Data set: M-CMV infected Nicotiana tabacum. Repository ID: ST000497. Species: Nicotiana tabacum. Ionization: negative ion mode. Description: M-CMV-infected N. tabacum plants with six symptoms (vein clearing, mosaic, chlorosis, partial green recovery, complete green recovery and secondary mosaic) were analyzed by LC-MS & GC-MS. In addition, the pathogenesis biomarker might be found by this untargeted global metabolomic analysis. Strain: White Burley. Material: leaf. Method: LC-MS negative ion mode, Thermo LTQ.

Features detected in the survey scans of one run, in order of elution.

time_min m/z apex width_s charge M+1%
0.64 827.7 4.1e3 4 - -
0.64 672.0 4.0e3 5 - -
0.64 654.9 4.0e3 4 - -
0.64 488.7 4.0e3 4 - -
0.64 814.7 4.0e3 2 - -
0.64 729.6 3.9e3 3 - -
0.64 943.3 3.8e3 5 - -
0.64 845.1 3.8e3 4 - -
0.64 775.8 3.7e3 3 - -
0.64 837.8 3.7e3 3 - -
0.64 608.8 3.7e3 2 - -
0.64 741.9 3.7e3 4 - -
0.64 657.8 3.6e3 3 - -
0.64 779.2 3.6e3 5 - -
0.64 449.0 3.6e3 3 - -
0.64 716.5 3.4e3 3 - -
0.64 930.7 3.3e3 5 - -
0.64 866.2 3.3e3 3 - -
0.64 708.7 3.3e3 2 - -
0.64 944.8 3.2e3 3 - -
0.64 918.2 3.1e3 5 - -
0.64 990.5 3.0e3 3 - -
0.64 966.7 3.0e3 3 - -
0.64 963.2 2.9e3 3 - -
0.64 979.8 2.9e3 5 - -
0.64 913.9 2.8e3 4 - -
0.64 568.0 2.8e3 6 - -
0.64 971.5 2.8e3 5 - -
0.64 595.9 2.7e3 3 - -
0.64 617.9 2.5e3 3 - -
0.64 680.9 2.3e3 5 - -
0.65 219.0 8.6e3 12 - -
0.65 363.9 7.6e3 2 - -
0.65 768.2 4.8e3 3 - -
0.65 431.9 4.7e3 4 - -
0.65 843.0 4.7e3 3 - -
0.65 791.7 4.7e3 3 - -
0.65 407.0 4.6e3 2 - -
0.65 952.7 4.4e3 3 - -
0.65 931.8 4.2e3 4 - -
0.65 544.8 4.0e3 6 - -
0.65 937.1 3.9e3 5 - -
0.65 986.3 3.9e3 4 - -
0.65 683.0 3.8e3 5 - -
0.65 645.2 3.7e3 3 - -
0.65 870.0 3.6e3 2 - -
0.65 900.5 3.6e3 4 - -
0.65 722.8 3.6e3 4 - -
0.65 713.9 3.5e3 5 - -
0.65 855.0 3.3e3 2 - -
0.65 895.5 3.3e3 5 - -
0.65 802.2 3.3e3 3 - -
0.65 652.3 3.3e3 3 - -
0.65 858.8 3.2e3 4 - -
0.65 997.1 3.1e3 3 - -
0.65 667.0 3.0e3 3 - -
0.65 572.9 3.0e3 7 - -
0.65 752.6 2.9e3 4 - -
0.65 733.8 2.9e3 6 - -
0.65 799.9 2.8e3 2 - -
0.65 785.9 2.6e3 4 - -
0.66 344.9 9.2e3 4 - -
0.66 499.1 8.4e3 3 - -
0.66 485.0 7.4e3 2 - -
0.66 446.8 6.3e3 3 - -
0.66 353.0 5.9e3 7 - -
0.66 414.8 5.8e3 1 - -
0.66 428.9 5.7e3 5 - -
0.66 851.8 5.7e3 3 1 68
0.66 430.0 5.4e3 2 - -
0.66 529.8 5.3e3 2 - -
0.66 183.1 5.3e3 8 - -
0.66 501.0 5.1e3 4 - -
0.66 920.8 4.9e3 5 1 66
0.66 652.9 4.7e3 5 - -
0.66 841.4 4.5e3 4 - -
0.66 466.9 4.3e3 3 - -
0.66 923.8 4.1e3 4 - -
0.66 486.0 3.9e3 4 - -
0.66 534.9 3.8e3 6 - -
0.66 631.0 3.8e3 6 - -
0.66 886.7 3.7e3 3 - -
0.66 324.0 3.7e3 3 - -
0.66 697.0 3.6e3 6 - -
0.66 567.0 3.5e3 6 - -
0.66 856.0 3.4e3 3 - -
0.66 983.3 3.3e3 3 - -
0.66 985.4 3.2e3 4 - -
0.66 991.5 3.0e3 4 - -
0.66 916.2 3.0e3 5 - -
0.66 809.9 2.9e3 3 - -
0.66 905.4 2.6e3 5 - -
0.66 639.9 2.6e3 5 - -
0.66 218.2 2.5e3 10 - -
0.66 564.1 2.3e3 4 - -
0.66 277.1 9.6e3 3 - -
0.66 317.1 7.3e3 8 - -
0.66 685.3 6.8e3 4 - -
0.66 407.9 6.2e3 2 - -
0.66 501.9 5.8e3 6 - -
0.66 470.9 5.6e3 5 1 47
0.66 288.1 5.1e3 3 - -
0.66 152.1 4.7e3 2 - -
0.66 548.7 4.4e3 6 - -
0.66 469.9 4.1e3 5 - -
0.66 898.6 3.9e3 5 - -
0.66 511.0 3.6e3 4 - -
0.66 993.4 3.6e3 5 - -
0.66 656.4 3.6e3 5 - -
0.66 587.2 3.4e3 2 - -
0.67 322.1 9.8e3 3 - -
0.67 378.0 7.5e3 3 - -
0.67 513.1 6.2e3 3 - -
0.67 595.1 5.1e3 3 - -
0.67 868.7 4.0e3 3 - -
0.67 572.2 3.6e3 6 - -
0.67 998.5 3.0e3 3 - -
0.67 592.1 2.6e3 4 - -
0.67 670.1 2.5e3 3 - -
0.68 369.1 1.0e4 3 - -
0.68 410.1 9.3e3 2 - -
0.68 542.9 9.2e3 4 - -
0.68 230.0 7.6e3 3 - -
0.68 487.2 6.8e3 2 - -
0.68 546.8 5.4e3 8 - -
0.68 538.1 5.1e3 3 - -
0.68 459.3 5.1e3 2 - -
0.68 321.0 4.8e3 7 - -
0.68 529.2 3.9e3 4 - -
0.68 588.1 3.9e3 3 - -
0.68 542.2 3.4e3 4 - -
0.68 94.1 2.8e3 6 - -
0.68 721.0 2.8e3 8 - -
0.68 433.1 2.7e3 4 - -
0.68 479.2 2.7e3 3 - -
0.68 85.0 2.5e3 3 - -
0.68 629.1 2.3e3 3 - -
0.68 959.5 1.9e3 2 - -
0.68 241.0 9.3e3 3 - -
0.68 298.1 9.2e3 3 - -
0.68 284.1 9.1e3 4 - -
0.68 313.2 8.8e3 2 - -
0.68 113.2 8.5e3 3 - -
0.68 148.2 7.3e3 4 - -
0.68 239.1 6.4e3 4 - -
0.68 351.1 6.2e3 3 1 29
0.68 395.2 6.0e3 3 - -
0.68 83.0 5.3e3 2 - -
0.68 590.0 4.9e3 5 - -
0.68 493.0 4.2e3 2 - -
0.68 433.9 4.0e3 6 - -
0.68 335.3 4.0e3 3 - -
0.68 289.2 3.7e3 4 - -
0.68 348.2 3.3e3 5 - -
0.68 575.2 3.0e3 4 - -
0.68 527.1 2.6e3 4 - -
0.68 392.1 2.4e3 7 - -
0.68 784.4 2.3e3 3 - -
0.68 842.3 1.9e3 4 - -
0.68 627.4 1.8e3 4 - -
0.69 358.4 1.0e4 3 - -
0.69 285.2 9.6e3 4 - -
0.69 434.8 9.2e3 2 - -
0.69 388.1 7.6e3 3 - -
0.69 388.9 7.1e3 3 1 29
0.69 174.2 6.6e3 3 - -
0.69 344.1 6.6e3 2 - -
0.69 116.1 6.5e3 4 - -
0.69 240.3 6.3e3 3 - -
0.69 281.0 6.0e3 5 - -
0.69 396.3 5.9e3 2 - -
0.69 403.2 5.8e3 4 - -
0.69 528.1 5.6e3 2 - -
0.69 394.2 4.6e3 4 - -
0.69 427.0 3.9e3 3 - -
0.69 520.1 3.8e3 2 - -
0.69 401.0 3.6e3 5 - -
0.69 385.0 3.1e3 6 - -
0.69 678.9 2.9e3 4 - -
0.69 582.2 2.7e3 4 - -
0.69 623.1 2.6e3 4 - -
0.69 497.1 2.6e3 3 - -
0.69 576.0 2.5e3 4 - -
0.69 463.1 2.3e3 4 - -
0.69 691.1 2.3e3 6 - -
0.69 705.2 1.8e3 3 - -
0.69 769.0 1.6e3 4 - -
0.69 626.3 1.4e3 4 - -
0.70 428.0 8.9e3 3 - -
0.70 381.1 6.4e3 3 - -
0.70 340.3 5.5e3 5 - -
0.70 207.2 5.4e3 4 - -
0.70 380.1 3.3e3 3 - -
0.70 426.1 3.2e3 4 - -
0.70 106.1 2.9e3 9 - -
0.70 585.0 2.3e3 6 - -
0.70 644.3 2.2e3 3 - -
0.70 735.1 2.0e3 2 - -
0.70 622.2 3.4e3 2 - -
0.70 500.0 3.3e3 6 - -
